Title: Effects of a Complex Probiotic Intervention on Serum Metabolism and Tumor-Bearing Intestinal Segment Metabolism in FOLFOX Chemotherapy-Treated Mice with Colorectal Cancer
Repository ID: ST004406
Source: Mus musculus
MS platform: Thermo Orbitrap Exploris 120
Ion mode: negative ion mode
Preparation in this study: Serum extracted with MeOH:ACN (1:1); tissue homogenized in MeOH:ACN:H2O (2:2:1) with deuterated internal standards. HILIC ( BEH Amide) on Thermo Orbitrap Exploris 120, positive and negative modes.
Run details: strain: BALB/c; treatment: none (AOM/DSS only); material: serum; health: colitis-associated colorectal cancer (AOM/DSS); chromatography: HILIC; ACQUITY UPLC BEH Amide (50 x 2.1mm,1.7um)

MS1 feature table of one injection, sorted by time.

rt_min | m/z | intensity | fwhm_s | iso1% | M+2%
3.87 | 371.119 | 1.9e4 | 3 | - | -
3.87 | 168.027 | 1.8e4 | 5 | - | -
3.87 | 371.072 | 1.6e4 | 4 | - | -
3.89 | 146.046 | 3.2e5 | 5 | 6 | -
3.89 | 237.037 | 7.1e4 | 4 | - | -
3.89 | 256.044 | 4.1e4 | 6 | - | -
3.89 | 250.030 | 3.3e4 | 5 | - | -
3.89 | 307.114 | 2.3e4 | 6 | - | -
3.89 | 332.033 | 2.3e4 | 5 | - | -
3.89 | 365.058 | 2.2e4 | 3 | - | -
3.94 | 300.085 | 1.8e5 | 3 | - | -
3.94 | 330.031 | 3.2e4 | 26 | - | -
3.94 | 466.953 | 2.0e4 | 19 | - | -
3.97 | 548.956 | 1.9e4 | 13 | - | -
3.98 | 217.083 | 1.9e4 | 4 | - | -
4.00 | 324.092 | 3.6e4 | 4 | - | -
4.00 | 146.972 | 2.2e4 | 18 | - | -
4.01 | 239.114 | 1.0e5 | 4 | - | -
4.01 | 386.032 | 4.9e4 | 3 | - | -
4.01 | 590.966 | 2.5e4 | 13 | - | -
4.01 | 442.992 | 2.3e4 | 13 | - | -
4.03 | 133.014 | 3.5e5 | 4 | - | -
4.03 | 167.931 | 3.3e4 | 32 | - | -
4.03 | 508.964 | 3.0e4 | 13 | - | -
4.03 | 463.011 | 2.5e4 | 12 | - | -
4.03 | 312.108 | 1.9e4 | 4 | - | -
4.04 | 162.939 | 3.5e4 | 20 | - | -
4.04 | 360.989 | 2.1e4 | 13 | - | -
4.04 | 545.013 | 1.7e4 | 13 | - | -
4.04 | 237.870 | 1.6e4 | 5 | - | -
4.05 | 348.042 | 2.5e4 | 20 | - | -
4.05 | 173.957 | 2.3e4 | 20 | - | -
4.05 | 524.938 | 1.6e4 | 13 | - | -
4.07 | 225.099 | 8.1e4 | 4 | - | -
4.08 | 217.991 | 2.1e4 | 5 | - | -
4.11 | 133.014 | 8.9e5 | 5 | - | -
4.11 | 298.246 | 2.9e4 | 9 | - | -
4.12 | 195.926 | 1.7e6 | 3 | - | -
4.12 | 236.883 | 1.4e6 | 2 | - | -
4.12 | 176.916 | 1.2e6 | 2 | - | -
